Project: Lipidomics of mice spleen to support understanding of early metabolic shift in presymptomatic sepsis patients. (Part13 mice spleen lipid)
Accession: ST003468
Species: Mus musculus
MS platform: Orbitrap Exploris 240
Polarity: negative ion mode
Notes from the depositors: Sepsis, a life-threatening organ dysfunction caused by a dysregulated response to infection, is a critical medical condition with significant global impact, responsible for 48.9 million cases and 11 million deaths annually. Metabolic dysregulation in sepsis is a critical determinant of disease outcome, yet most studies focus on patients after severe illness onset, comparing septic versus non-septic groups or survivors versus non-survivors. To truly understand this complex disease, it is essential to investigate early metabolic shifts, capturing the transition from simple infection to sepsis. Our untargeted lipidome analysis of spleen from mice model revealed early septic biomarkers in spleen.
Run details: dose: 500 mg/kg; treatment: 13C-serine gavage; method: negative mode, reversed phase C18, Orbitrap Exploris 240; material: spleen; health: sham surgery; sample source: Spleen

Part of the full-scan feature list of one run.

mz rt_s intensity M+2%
878.134 640 2.3e5 43
1128.110 640 1.7e5 -
1011.200 641 2.9e5 88
897.153 641 2.8e5 -
1129.113 641 2.7e5 -
1140.079 641 2.7e5 -
875.145 642 5.2e5 78
803.104 642 3.7e5 69
864.611 642 1.8e5 -
893.155 643 1.2e6 73
965.195 643 1.1e6 87
1146.088 643 2.8e5 -
584.526 643 1.8e5 -
1138.063 645 3.0e5 -
1136.064 645 2.1e5 -
1148.093 645 2.1e5 -
818.591 649 2.8e5 -
866.627 652 3.2e5 -
832.567 652 2.6e5 -
986.048 652 2.1e5 -
988.046 654 2.8e5 51
996.077 654 2.7e5 100
867.630 654 1.7e5 -
987.049 654 1.6e5 -
977.152 655 3.2e5 64
802.127 655 1.6e5 -
810.527 656 4.1e5 -
743.139 657 6.8e5 55
891.176 657 2.9e5 -
801.126 657 2.0e5 -
856.606 658 9.8e5 14
872.497 658 2.7e5 19
811.530 658 1.9e5 -
1200.121 658 1.6e5 -
1131.132 659 3.6e5 97
346.018 659 1.8e5 -
953.121 659 6.9e5 79
838.596 659 1.7e5 -
1071.167 661 1.1e6 99
818.531 661 5.2e5 17
493.242 661 4.1e5 -
880.501 661 3.3e5 16
1086.131 661 1.8e5 -
512.166 661 1.6e5 -
256.955 662 5.9e5 -
842.528 662 3.6e5 -
948.488 662 2.1e5 -
1061.138 662 1.7e5 -
886.519 662 1.7e5 -
221.025 663 4.6e5 -
1087.129 663 1.7e5 -
299.002 664 3.3e5 -
1090.158 664 2.7e5 35
1063.136 664 2.2e5 -
843.532 664 1.9e5 -
1062.138 664 1.7e5 -
210.950 665 6.9e5 -
1088.159 665 2.6e5 -
904.502 665 2.5e5 -
229.874 665 2.1e5 -
920.554 666 2.2e5 19
1089.160 667 2.6e5 -
984.206 667 1.8e5 50
1143.155 667 1.6e5 -
780.565 667 1.8e5 41
858.581 668 3.9e5 14
664.309 669 2.3e5 -
983.205 669 1.8e5 -
1139.154 670 4.8e5 89
341.049 670 2.5e5 -
1187.135 671 2.2e5 96
1198.030 673 3.2e5 70
1196.031 674 2.2e5 -
1208.059 674 1.7e5 -
882.622 675 1.7e5 -
868.606 676 2.0e5 -
776.557 681 9.0e5 -
1002.100 684 2.1e5 55
996.077 685 1.1e6 106
976.019 685 2.8e5 -
977.152 686 1.4e6 70
978.018 686 5.1e5 61
1006.105 686 3.4e5 50
1010.129 686 3.2e5 87
861.183 686 2.8e5 -
745.137 686 1.2e6 23
949.158 686 3.1e5 77
815.178 686 2.3e5 63
863.183 688 1.9e5 -
816.612 690 3.2e5 17
752.559 692 6.1e5 14
840.612 693 7.5e5 15
207.837 695 4.9e5 -
1139.153 703 2.3e5 -
700.528 703 1.3e6 12
792.554 705 6.6e5 -
778.574 707 3.5e5 15
768.554 709 1.1e6 13
1198.029 709 2.1e5 66
1030.158 709 2.2e5 -
205.840 710 4.9e5 -
953.121 710 2.3e5 -
219.845 712 8.0e5 -
261.892 712 2.8e5 -
955.120 712 1.9e5 -
1028.159 714 8.3e5 -
221.842 714 5.1e5 -
883.625 714 3.7e5 -
1071.167 714 2.4e5 -
1161.218 714 1.7e5 -
1090.157 714 1.7e5 -
494.106 715 2.6e5 37
257.819 715 2.2e5 -
808.502 715 1.9e5 -
1010.459 715 1.6e5 -
255.822 716 2.4e5 -
1229.203 716 1.6e5 -
880.501 716 5.8e5 -
502.138 716 3.2e5 64
1177.178 716 2.2e5 -
1073.166 716 2.1e5 -
1088.159 716 1.6e5 -
818.531 717 9.7e5 14
882.622 717 6.6e5 -
1115.212 717 2.9e5 106
492.109 717 2.8e5 -
886.518 717 2.8e5 18
1162.218 717 1.6e5 -
1016.475 717 1.6e5 28
948.488 718 3.8e5 -
1057.223 719 2.6e5 98
803.628 723 9.9e5 16
876.145 723 2.2e5 -
829.643 724 3.2e5 17
816.612 724 2.8e5 -
1028.189 725 8.0e5 91
1015.198 725 8.0e5 21
893.155 725 6.2e5 -
263.889 725 1.9e5 -
776.559 726 1.5e6 -
1079.188 726 1.1e6 96
1003.170 726 6.7e5 47
1127.169 726 5.9e5 91
1001.171 726 5.9e5 -
1140.063 726 3.0e5 -
1101.173 726 1.8e5 36
1102.088 726 9.0e5 53
965.194 726 8.4e5 88
1100.089 726 7.9e5 -
1110.119 726 3.7e5 83
1093.059 726 3.3e5 -
780.554 726 2.9e5 16
702.544 726 1.9e5 -
895.154 727 4.7e5 32
875.144 727 2.4e5 -
1002.172 728 5.1e5 -
1136.065 728 3.3e5 -
1032.189 728 2.5e5 -
1090.060 728 2.5e5 -
954.122 728 2.1e5 -
1099.170 728 1.6e5 -
1138.063 728 5.0e5 -
1092.058 728 3.4e5 -
726.544 729 3.4e5 -
874.578 730 2.3e5 -
249.978 731 6.4e5 -
215.868 731 5.0e5 -
239.949 731 4.5e5 -
225.897 731 3.5e5 -
217.866 731 3.3e5 -
231.932 731 3.0e5 -
352.853 731 2.7e5 -
229.920 731 2.7e5 -
313.968 731 2.2e5 -
1208.057 731 2.1e5 -
231.918 731 1.9e5 -
1062.065 731 1.6e5 49
241.946 731 1.6e5 -
1196.030 735 1.8e5 -
1198.028 736 2.4e5 66
1162.218 738 1.7e5 67
1229.204 738 2.6e5 110
1115.212 738 1.6e5 102
1242.075 738 1.6e5 65
1252.103 738 1.6e5 54
209.834 740 1.8e5 -
726.544 751 9.5e5 -
754.566 751 1.9e5 -
1039.093 752 3.6e5 -
1106.139 752 2.6e5 45
985.617 752 2.2e5 -
1053.605 752 1.6e5 -
1048.123 753 1.5e6 32
752.559 753 1.5e6 -
923.646 753 3.8e5 -
1104.138 753 2.3e5 -
1070.206 753 1.9e5 -
1025.161 753 1.5e6 93
1058.153 753 7.5e5 25
1064.188 753 5.4e5 91
